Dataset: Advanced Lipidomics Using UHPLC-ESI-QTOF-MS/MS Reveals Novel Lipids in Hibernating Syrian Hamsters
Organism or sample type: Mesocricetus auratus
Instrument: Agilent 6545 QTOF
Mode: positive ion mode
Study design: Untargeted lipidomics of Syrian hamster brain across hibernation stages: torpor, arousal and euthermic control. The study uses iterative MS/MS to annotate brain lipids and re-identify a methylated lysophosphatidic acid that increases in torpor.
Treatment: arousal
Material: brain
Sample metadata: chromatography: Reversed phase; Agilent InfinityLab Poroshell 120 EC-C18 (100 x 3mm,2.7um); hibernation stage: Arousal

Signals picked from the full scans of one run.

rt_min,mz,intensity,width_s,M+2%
1.30,230.248,1.3e3,5,-
1.30,373.235,9.2e2,29,-
1.31,403.317,2.7e3,20,-
1.31,345.264,8.6e2,8,-
1.31,329.247,7.3e2,17,-
1.33,457.324,7.2e2,29,-
1.35,391.270,3.9e3,4,-
1.35,305.246,8.6e2,10,-
1.35,405.274,7.7e2,16,-
1.35,417.343,7.5e2,15,-
1.36,183.138,3.0e3,4,-
1.36,400.352,1.2e3,5,-
1.36,416.347,1.0e3,16,-
1.38,335.198,2.6e3,10,-
1.38,251.237,2.3e3,5,-
1.38,353.209,1.7e3,12,-
1.38,320.258,1.6e3,5,-
1.38,321.240,1.4e3,16,-
1.38,298.273,8.0e2,4,-
1.38,155.108,7.1e2,7,-
1.40,142.948,1.2e3,69,-
1.40,335.219,1.1e3,6,-
1.40,419.288,1.1e3,7,-
1.41,164.128,1.7e3,385,-
1.41,383.219,1.4e3,13,-
1.43,362.290,3.1e3,9,-
1.43,414.321,1.3e3,11,-
1.43,140.002,7.9e2,123,-
1.45,341.209,2.1e3,6,-
1.45,540.330,1.7e3,11,-
1.45,293.248,1.1e3,8,-
1.45,391.351,7.7e2,38,-
1.46,385.305,4.8e3,7,-
1.46,367.246,1.8e3,19,-
1.46,439.269,1.5e3,5,-
1.46,506.325,1.5e3,6,-
1.46,351.252,1.5e3,12,-
1.46,277.216,1.3e3,11,-
1.46,387.321,1.2e3,10,-
1.46,261.222,1.2e3,14,-
1.48,496.303,2.2e3,7,-
1.48,545.380,7.9e2,9,-
1.50,365.208,2.5e3,5,-
1.50,381.183,1.4e3,4,-
1.50,377.270,8.3e2,5,-
1.51,522.319,1.3e3,6,-
1.51,463.317,9.2e2,26,-
1.51,562.312,7.3e2,15,-
1.53,305.001,1.3e3,58,-
1.53,331.263,1.3e3,15,-
1.53,256.299,7.6e2,5,-
1.53,174.149,7.1e2,60,-
1.55,346.274,1.6e3,6,-
1.55,119.049,7.7e2,122,-
1.55,713.350,7.2e2,4,-
1.56,676.381,1.3e3,4,-
1.58,398.312,4.1e3,58,-
1.58,690.397,1.3e3,4,-
1.58,469.393,8.3e2,58,-
1.60,323.258,1.4e3,9,-
1.60,386.294,1.3e3,6,-
1.60,325.228,7.1e2,5,-
1.61,149.023,2.3e3,8,-
1.61,381.311,1.2e3,11,-
1.61,309.228,9.6e2,106,-
1.61,447.343,8.6e2,16,-
1.61,367.270,7.9e2,138,-
1.63,334.274,1.9e3,6,-
1.63,650.366,1.8e3,5,-
1.63,406.316,9.8e2,14,-
1.63,411.272,8.9e2,15,-
1.65,596.355,5.1e3,4,-
1.65,570.282,4.3e3,5,-
1.65,664.382,1.8e3,4,-
1.65,708.409,9.2e2,6,-
1.65,263.237,8.6e2,13,-
1.66,429.332,2.9e3,8,-
1.66,610.371,2.2e3,5,-
1.66,670.391,2.0e3,5,-
1.66,353.269,1.4e3,10,-
1.66,489.366,1.3e3,9,-
1.66,592.264,1.1e3,5,-
1.68,684.408,2.7e3,6,-
1.68,357.301,2.3e3,8,-
1.68,236.128,1.8e3,143,-
1.68,489.369,1.5e3,6,-
1.68,273.185,1.2e3,6,-
1.68,608.320,9.4e2,4,-
1.68,668.378,8.2e2,6,-
1.70,652.382,2.4e3,5,-
1.70,680.341,1.2e3,5,-
1.70,682.394,1.1e3,6,-
1.70,409.311,7.9e2,6,-
1.70,546.283,7.8e2,5,-
1.71,666.397,2.0e3,9,-
1.71,374.326,1.4e3,6,-
1.71,397.293,1.2e3,6,-
1.71,258.181,1.0e3,148,-
1.71,640.381,7.7e2,5,-
1.71,626.367,7.4e2,5,-
